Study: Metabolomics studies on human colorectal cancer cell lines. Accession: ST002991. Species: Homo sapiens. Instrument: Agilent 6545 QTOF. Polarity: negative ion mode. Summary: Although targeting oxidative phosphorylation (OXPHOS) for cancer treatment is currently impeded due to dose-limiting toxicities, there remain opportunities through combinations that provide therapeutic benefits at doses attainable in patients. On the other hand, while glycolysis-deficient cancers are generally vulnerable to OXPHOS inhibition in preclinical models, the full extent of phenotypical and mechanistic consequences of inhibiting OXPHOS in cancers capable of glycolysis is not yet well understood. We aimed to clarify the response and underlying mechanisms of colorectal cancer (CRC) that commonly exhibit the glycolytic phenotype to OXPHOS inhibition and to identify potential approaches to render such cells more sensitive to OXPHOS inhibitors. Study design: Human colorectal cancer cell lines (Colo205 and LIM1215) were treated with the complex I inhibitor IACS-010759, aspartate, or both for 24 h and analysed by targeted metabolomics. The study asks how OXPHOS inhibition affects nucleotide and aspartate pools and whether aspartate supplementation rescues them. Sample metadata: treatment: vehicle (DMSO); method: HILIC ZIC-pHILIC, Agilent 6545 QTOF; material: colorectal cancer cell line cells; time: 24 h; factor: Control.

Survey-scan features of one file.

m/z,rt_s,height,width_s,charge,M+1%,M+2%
360.068,974,3.1e3,18,-,-,-
139.999,974,1.9e3,26,-,-,-
155.947,975,7.2e3,20,-,-,-
195.067,975,7.1e3,39,-,-,-
256.095,975,5.7e3,18,-,-,-
122.968,975,3.7e3,32,-,-,-
256.113,975,3.3e3,18,-,-,-
145.051,975,2.0e3,7,-,-,-
138.939,975,1.8e3,23,-,-,-
100.934,975,2.6e3,34,-,-,-
137.936,975,2.1e3,25,-,-,-
192.988,977,4.3e3,16,-,-,-
226.048,977,2.9e3,17,-,-,-
255.232,977,2.7e3,91,-,-,-
95.992,977,5.5e3,98,-,-,-
143.035,977,2.9e3,6,-,-,-
197.040,977,2.1e3,16,-,-,-
241.071,977,2.1e3,18,-,-,-
581.957,977,1.8e3,53,-,-,-
147.030,978,4.8e3,62,-,-,-
369.993,978,4.3e3,14,-,-,-
370.015,978,2.4e3,13,-,-,-
111.001,978,2.0e3,5,-,-,-
294.015,979,2.9e3,14,-,-,-
351.981,979,2.3e3,11,-,-,-
299.013,979,1.9e3,9,-,-,-
339.902,979,6.8e3,60,-,-,-
281.002,979,2.8e3,53,-,-,-
333.052,979,2.4e3,4,-,-,-
340.072,979,2.2e3,17,-,-,-
126.919,980,7.5e3,367,-,-,-
120.054,980,6.6e3,43,-,-,-
169.098,980,2.3e3,53,-,-,-
282.090,980,2.0e3,23,-,-,-
336.919,980,1.8e3,14,-,-,-
259.090,981,4.6e3,11,-,-,-
156.959,981,2.7e3,7,-,-,-
133.992,981,2.2e3,46,-,-,-
140.033,981,2.7e3,15,-,-,-
131.008,981,2.0e3,69,-,-,-
298.988,982,3.1e3,18,-,-,-
259.111,983,2.8e3,12,-,-,-
166.070,983,2.2e3,14,-,-,-
149.045,983,1.8e3,11,-,-,-
218.067,983,6.0e3,23,-,-,-
189.033,983,3.4e3,37,-,-,-
326.030,983,3.1e3,19,-,-,-
218.084,983,2.8e3,23,-,-,-
129.055,983,2.5e3,27,-,-,-
148.991,983,2.1e3,18,-,-,-
83.014,983,1.9e3,53,-,-,-
242.071,984,7.5e3,40,-,-,-
131.046,984,4.9e3,17,-,-,-
173.062,984,4.6e3,11,-,-,-
233.038,984,3.1e3,28,-,-,-
257.077,984,2.8e3,24,-,-,-
233.020,985,5.1e3,55,-,-,-
380.975,985,3.4e3,197,-,-,-
239.158,985,3.0e3,62,-,-,-
239.021,985,2.7e3,26,-,-,-
122.033,985,2.5e3,22,-,-,-
603.985,985,2.3e3,13,-,-,-
257.097,985,2.3e3,26,-,-,-
247.447,985,2.2e3,5,-,-,-
196.051,985,2.2e3,12,-,-,-
179.001,985,2.0e3,11,-,-,-
416.087,985,4.7e3,55,-,-,-
372.020,985,4.5e3,26,-,-,-
216.036,985,2.7e3,23,-,-,-
130.051,985,2.3e3,11,-,-,-
116.929,985,2.1e3,40,-,-,-
438.979,985,2.1e3,3,-,-,-
203.054,985,1.9e3,12,-,-,-
77.040,985,1.8e3,17,-,-,-
337.925,986,6.2e3,77,-,-,-
353.078,986,6.0e3,34,-,-,-
144.046,986,4.1e3,49,-,-,-
411.088,986,2.5e3,39,-,-,-
297.152,986,2.2e3,24,-,-,-
118.981,986,2.1e3,17,-,-,-
366.130,987,3.9e3,6,-,-,-
60.019,987,3.2e3,52,-,-,-
368.130,987,2.6e3,5,-,-,-
131.060,987,2.4e3,19,-,-,-
305.101,987,2.1e3,5,-,-,-
374.091,987,1.8e3,29,-,-,-
60.010,987,3.7e3,93,-,-,-
281.002,987,2.6e3,62,-,-,-
325.204,987,2.5e3,29,3,56,-
288.995,987,2.1e3,38,-,-,-
435.104,988,4.4e3,7,-,-,-
339.198,988,2.9e3,39,-,-,-
196.028,988,2.8e3,26,-,-,-
273.112,988,2.3e3,6,-,-,-
265.150,988,1.8e3,11,-,-,-
302.119,989,3.3e3,14,-,-,-
240.160,989,2.2e3,29,-,-,-
477.727,990,1.9e3,39,3,91,-
157.050,990,1.8e3,26,-,-,-
360.009,991,4.0e3,23,-,-,-
